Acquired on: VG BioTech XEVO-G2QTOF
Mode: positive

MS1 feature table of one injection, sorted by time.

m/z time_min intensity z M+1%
397.127 4.65 7.7e2 - -
331.141 4.65 5.6e2 - -
794.353 4.65 5.8e2 - -
444.323 4.65 5.6e2 - -
267.196 4.65 5.5e2 - -
407.294 4.65 1.6e3 - -
568.230 4.65 6.7e2 - -
587.361 4.65 5.7e2 - -
576.300 4.66 1.8e3 1 31
207.087 4.66 7.8e2 - -
347.056 4.66 1.8e3 - -
947.479 4.66 1.3e3 - -
594.311 4.66 2.1e3 1 34
329.247 4.66 1.4e3 1 28
397.133 4.66 1.0e3 - -
624.275 4.66 8.7e2 - -
785.420 4.66 1.1e3 - -
209.152 4.66 8.9e2 - -
947.506 4.66 5.7e2 - -
565.214 4.66 7.8e2 - -
235.169 4.66 7.0e2 - -
567.226 4.67 1.8e3 - -
101.096 4.67 1.7e3 - -
206.093 4.67 1.0e3 - -
397.138 4.67 6.9e2 - -
407.298 4.67 1.1e3 - -
311.238 4.67 9.8e2 1 20
458.209 4.67 8.8e2 - -
583.226 4.67 5.8e2 - -
325.114 4.67 5.8e2 - -
458.220 4.68 6.5e2 - -
397.127 4.68 6.4e2 - -
175.148 4.68 1.4e3 1 20
443.316 4.68 7.7e2 - -
441.294 4.68 8.7e2 - -
569.237 4.68 6.6e2 - -
423.287 4.68 6.2e2 - -
441.301 4.68 7.9e2 - -
435.252 4.68 1.1e3 1 27
423.294 4.68 5.9e2 - -
311.234 4.68 5.8e2 - -
569.243 4.71 8.4e2 - -
365.140 4.71 1.8e3 1 19
409.168 4.71 1.1e3 - -
143.070 4.71 1.1e3 - -
171.101 4.71 5.8e2 - -
453.263 4.71 1.6e3 1 34
342.155 4.71 1.1e3 - -
585.236 4.71 5.7e2 - -
221.187 4.71 5.5e2 - -
203.178 4.71 5.9e2 - -
735.314 4.72 6.1e2 1 51
719.322 4.72 1.5e3 1 51
381.137 4.72 9.8e2 - -
453.255 4.72 9.5e2 - -
471.271 4.72 6.6e2 - -
267.176 4.72 6.2e2 - -
567.232 4.72 1.9e3 - -
165.128 4.72 7.0e2 - -
350.151 4.72 8.9e2 2 39
147.116 4.72 7.8e2 - -
719.313 4.73 7.0e2 - -
123.117 4.73 6.5e2 - -
592.302 4.73 5.9e2 - -
534.232 4.73 6.2e2 - -
342.151 4.74 6.7e2 2 56
458.199 4.74 7.4e2 - -
739.344 4.74 9.6e2 - -
495.162 4.74 7.4e2 - -
440.204 4.74 7.3e2 - -
624.288 4.74 6.8e2 - -
458.216 4.74 1.2e3 - -
133.101 4.75 1.2e3 - -
502.268 4.75 1.0e3 1 39
487.258 4.75 6.2e2 - -
502.256 4.75 8.0e2 - -
192.146 4.75 7.7e2 - -
549.216 4.75 6.6e2 - -
765.379 4.75 1.2e3 - -
194.118 4.75 1.8e3 1 11
607.370 4.75 9.4e2 - -
1153.546 4.75 6.3e2 - -
457.294 4.76 1.9e3 1 33
421.186 4.76 1.5e3 - -
517.321 4.76 8.0e2 1 33
440.206 4.76 7.4e2 - -
439.284 4.76 1.7e3 1 26
989.495 4.76 1.3e3 - -
607.364 4.76 8.6e2 - -
827.441 4.76 6.1e2 - -
765.369 4.76 1.6e3 - -
421.273 4.76 1.5e3 1 26
135.080 4.76 9.0e2 - -
754.345 4.76 8.9e2 1 59
192.148 4.76 7.2e2 - -
389.281 4.76 6.0e2 - -
365.143 4.76 5.8e2 - -
329.248 4.76 1.5e3 1 32
205.071 4.76 1.5e3 - -
127.039 4.76 9.8e2 - -
785.381 4.76 6.0e2 - -
605.375 4.76 5.8e2 1 49
443.316 4.76 1.2e3 - -
517.315 4.76 8.3e2 - -
440.199 4.76 7.7e2 1 20
459.268 4.76 7.2e2 - -
738.340 4.76 6.9e2 - -
971.489 4.76 6.5e2 - -
451.237 4.76 6.1e2 - -
408.295 4.76 5.9e2 - -
1152.584 4.76 5.8e2 - -
407.297 4.77 1.9e3 - -
723.355 4.77 1.9e3 - -
1370.647 4.77 6.2e2 - -
784.384 4.77 1.5e3 - -
177.054 4.77 1.2e3 - -
570.247 4.77 1.0e3 1 27
426.308 4.77 7.6e2 - -
151.075 4.77 1.5e3 - -
187.060 4.77 1.2e3 1 15
265.158 4.77 6.1e2 - -
487.270 4.77 1.5e3 - -
605.365 4.77 5.6e2 - -
1173.469 4.77 5.6e2 - -
489.283 4.77 1.8e3 - -
439.202 4.77 1.6e3 - -
170.089 4.77 9.1e2 - -
1369.624 4.77 8.0e2 - -
423.292 4.77 7.2e2 - -
971.480 4.77 5.8e2 - -
187.096 4.78 1.3e3 - -
367.125 4.78 8.6e2 - -
724.360 4.78 7.2e2 - -
426.314 4.78 6.5e2 - -
439.191 4.78 1.4e3 - -
1173.498 4.78 1.1e3 - -
990.499 4.78 7.6e2 - -
1000.380 4.78 7.2e2 - -
425.267 4.78 7.0e2 - -
241.204 4.78 8.8e2 - -
329.255 4.78 8.9e2 - -
460.313 4.78 7.1e2 - -
1093.533 4.78 6.7e2 1 73
435.253 4.78 1.0e3 - -
1333.187 4.78 1.0e3 - -
765.380 4.78 7.7e2 - -
407.262 4.78 6.4e2 - -
311.237 4.79 1.2e3 1 23
472.278 4.79 1.1e3 - -
1333.855 4.79 9.0e2 - -
592.293 4.79 1.5e3 - -
1225.619 4.79 1.3e3 1 36
271.205 4.79 6.9e2 - -
1174.504 4.79 6.6e2 - -
999.888 4.79 5.6e2 - -
377.319 4.79 1.3e3 1 29
557.379 4.79 1.1e3 1 37
1333.832 4.79 8.1e2 - -
1333.518 4.79 1.1e3 - -
784.377 4.79 6.9e2 - -
141.090 4.79 6.5e2 - -
572.268 4.80 8.3e2 - -
253.194 4.80 6.3e2 - -
397.351 4.80 5.9e2 - -
425.308 4.80 1.0e3 - -
592.285 4.80 8.3e2 - -
209.154 4.80 2.1e3 - -
255.211 4.80 1.7e3 1 25
557.385 4.80 1.1e3 - -
1333.168 4.80 1.1e3 1 55
592.303 4.80 7.8e2 - -
123.080 4.80 7.6e2 - -
123.117 4.80 5.7e2 - -
539.376 4.80 5.4e2 - -
395.330 4.80 1.9e3 1 30
423.288 4.80 1.5e3 - -
379.335 4.80 1.4e3 1 24
590.278 4.80 1.4e3 - -
1000.129 4.80 7.7e2 - -
411.323 4.80 6.0e2 1 39
313.253 4.80 1.8e3 - -
379.337 4.80 1.4e3 1 25
681.298 4.80 6.4e2 - -
609.293 4.81 1.2e3 - -
487.273 4.81 8.3e2 - -
721.336 4.81 8.2e2 - -
253.197 4.81 6.4e2 - -
805.318 4.81 1.3e3 - -
1332.848 4.81 7.5e2 1 86
405.278 4.81 8.5e2 - -
805.333 4.81 7.7e2 - -
575.397 4.81 7.6e2 - -
611.302 4.81 7.3e2 - -
723.335 4.81 7.1e2 - -
397.344 4.81 6.2e2 - -
422.197 4.81 6.2e2 - -
737.339 4.81 8.5e2 - -
413.338 4.81 7.0e2 - -
722.344 4.81 6.1e2 - -
187.101 4.81 5.9e2 - -
327.235 4.82 6.6e2 - -
317.177 4.82 7.1e2 - -
281.154 4.82 6.3e2 - -
721.346 4.82 1.1e3 1 33
1000.141 4.82 6.2e2 - -
557.394 4.82 5.5e2 - -
420.183 4.83 1.2e3 - -
125.096 4.83 7.3e2 - -
405.273 4.83 6.7e2 - -
575.390 4.83 5.7e2 - -
440.196 4.83 1.1e3 1 32
588.260 4.83 1.1e3 1 37
203.178 4.83 5.7e2 - -
626.297 4.83 9.7e2 - -
122.027 4.83 7.5e2 - -
1000.387 4.83 5.7e2 - -
549.209 4.84 7.7e2 - -
457.294 4.84 9.6e2 - -
203.183 4.84 6.9e2 - -
567.228 4.84 8.8e2 - -
549.231 4.84 6.2e2 - -
783.376 4.84 7.4e2 - -
567.220 4.84 7.9e2 - -
549.219 4.85 1.1e3 - -
788.313 4.85 9.8e2 - -
405.282 4.85 7.1e2 - -
327.230 4.85 9.9e2 - -
787.309 4.86 2.0e3 - -
439.286 4.86 7.4e2 - -
133.101 4.86 6.0e2 - -
423.281 4.86 6.6e2 - -
551.232 4.86 9.4e2 1 26
788.321 4.86 7.9e2 - -
603.357 4.86 7.5e2 - -
421.274 4.86 6.5e2 - -
588.270 4.87 1.2e3 - -
497.178 4.87 1.4e3 1 23
574.284 4.87 6.2e2 - -
601.346 4.87 5.5e2 - -
551.221 4.87 5.5e2 - -
504.279 4.87 1.2e3 - -
461.231 4.87 8.9e2 - -
432.222 4.87 7.7e2 - -
194.158 4.87 5.8e2 - -
595.294 4.87 5.9e2 - -
175.148 4.88 1.5e3 - -
119.085 4.88 8.7e2 - -
537.260 4.88 6.0e2 - -
213.149 4.88 6.1e2 - -
588.263 4.88 1.6e3 - -
583.223 4.89 8.5e2 1 32
365.140 4.89 5.5e2 - -
810.346 4.89 9.3e2 - -
135.117 4.89 1.5e3 - -
235.170 4.89 7.9e2 1 28
792.344 4.89 6.1e2 - -
531.209 4.89 5.5e2 - -
625.294 4.89 6.8e2 1 39
567.229 4.90 1.1e3 1 35
423.255 4.90 5.9e2 - -
590.277 4.90 1.8e3 - -
607.276 4.90 1.4e3 - -
609.290 4.90 6.5e2 - -
868.390 4.90 8.1e2 - -
485.254 4.90 5.6e2 - -
549.217 4.91 1.5e3 - -
469.261 4.91 8.0e2 - -
547.200 4.91 1.5e3 1 34
787.302 4.91 8.3e2 - -
591.281 4.91 7.8e2 - -
565.211 4.91 1.5e3 - -
811.351 4.91 6.1e2 - -
549.214 4.91 1.4e3 - -
449.226 4.91 9.8e2 1 19
868.375 4.91 7.8e2 - -
425.166 4.91 6.8e2 - -
469.254 4.91 6.8e2 - -
301.178 4.91 5.7e2 - -
585.232 4.92 1.1e3 1 38
624.291 4.92 6.0e2 - -
487.270 4.92 6.8e2 - -
609.305 4.92 6.4e2 - -
187.097 4.92 5.6e2 - -
485.249 4.92 5.5e2 - -
405.277 4.92 1.1e3 - -
345.242 4.92 1.0e3 1 34
585.238 4.92 1.0e3 1 38
469.259 4.92 8.7e2 - -
989.492 4.92 8.4e2 1 70
567.230 4.93 1.5e3 - -
365.144 4.93 9.1e2 - -
311.238 4.93 7.9e2 - -
425.305 4.93 2.0e3 - -
407.294 4.93 1.3e3 1 39
827.439 4.93 6.6e2 - -
485.236 4.93 6.2e2 - -
594.292 4.93 5.7e2 - -
201.163 4.93 1.7e3 - -
329.247 4.93 1.2e3 - -
443.314 4.93 1.1e3 - -
721.337 4.93 7.5e2 - -
989.510 4.93 7.2e2 - -
721.348 4.94 9.1e2 1 44
442.303 4.94 6.4e2 - -
1193.558 4.94 9.9e2 - -
468.234 4.94 8.4e2 - -
127.039 4.94 9.6e2 - -
203.179 4.94 8.7e2 - -
989.498 4.94 7.6e2 - -
163.038 4.94 6.7e2 - -
590.267 4.94 5.8e2 - -
583.229 4.94 6.1e2 - -
455.277 4.94 1.2e3 - -
782.369 4.94 1.2e3 1 35
1194.560 4.94 6.9e2 - -
219.174 4.95 1.3e3 1 17
425.266 4.95 6.1e2 - -
533.224 4.95 5.6e2 - -
425.308 4.95 1.2e3 - -
636.314 4.95 8.1e2 - -
585.241 4.95 6.0e2 - -
314.139 4.95 1.7e3 1 27
425.273 4.96 6.2e2 - -
754.341 4.96 7.4e2 - -
267.171 4.96 5.8e2 - -
567.246 4.96 7.8e2 - -
551.220 4.96 1.2e3 - -
549.216 4.96 1.1e3 - -
781.379 4.96 6.9e2 - -
568.230 4.96 5.5e2 - -
455.281 4.97 8.8e2 - -
424.287 4.97 5.8e2 - -
636.301 4.97 1.3e3 - -
378.662 4.97 6.7e2 - -
531.212 4.97 6.6e2 - -
531.203 4.97 7.5e2 - -
459.228 4.97 6.7e2 - -
807.422 4.97 5.9e2 - -
425.302 4.97 1.3e3 - -
205.071 4.97 1.1e3 - -
813.353 4.98 7.4e2 1 22
735.314 4.98 1.3e3 - -
309.222 4.98 6.9e2 - -
807.412 4.98 5.8e2 1 60
825.427 4.98 9.7e2 1 56
122.027 4.98 8.7e2 - -
211.169 4.98 7.1e2 - -
553.247 4.98 6.9e2 - -
441.188 4.98 6.0e2 - -
990.399 4.98 5.7e2 1 43
455.275 4.98 9.1e2 1 33
221.192 4.98 6.4e2 - -
328.236 4.98 6.1e2 - -
531.200 4.98 6.0e2 - -
737.330 4.99 1.5e3 - -
345.243 4.99 1.4e3 1 19
123.080 4.99 8.1e2 - -
286.131 4.99 7.2e2 - -
309.218 4.99 7.2e2 - -
378.659 4.99 6.2e2 - -
1466.705 4.99 1.8e3 1 89
280.638 4.99 1.1e3 - -
792.341 4.99 7.3e2 - -
295.136 4.99 7.1e2 2 25
1128.543 4.99 6.0e2 - -
125.095 4.99 1.3e3 - -
437.267 4.99 9.1e2 - -
1467.744 4.99 9.1e2 - -
1247.551 4.99 8.6e2 - -
409.273 4.99 5.5e2 - -
170.089 4.99 7.0e2 - -
1126.521 4.99 6.2e2 - -
303.639 4.99 5.8e2 - -
1128.526 4.99 5.4e2 1 56
327.232 4.99 1.8e3 - -
285.629 4.99 1.6e3 - -
294.634 4.99 1.6e3 - -
459.306 4.99 1.2e3 - -
1467.696 4.99 1.1e3 - -
187.060 4.99 1.1e3 - -
342.210 4.99 5.5e2 - -
442.303 5.00 9.3e2 - -
405.278 5.00 1.1e3 - -
574.278 5.00 9.5e2 - -
636.291 5.00 6.4e2 - -
437.261 5.00 5.9e2 - -
299.165 5.00 5.6e2 - -
424.297 5.00 6.5e2 - -
1406.651 5.00 9.6e2 - -
1247.567 5.00 6.9e2 - -
568.237 5.00 9.0e2 - -
645.362 5.00 7.2e2 - -
812.333 5.01 9.5e2 1 76
536.231 5.01 6.3e2 - -
469.252 5.01 6.1e2 - -
721.341 5.01 8.1e2 - -
203.179 5.01 1.5e3 - -
783.371 5.01 1.3e3 - -
549.219 5.01 8.9e2 1 38
1407.650 5.01 8.1e2 - -
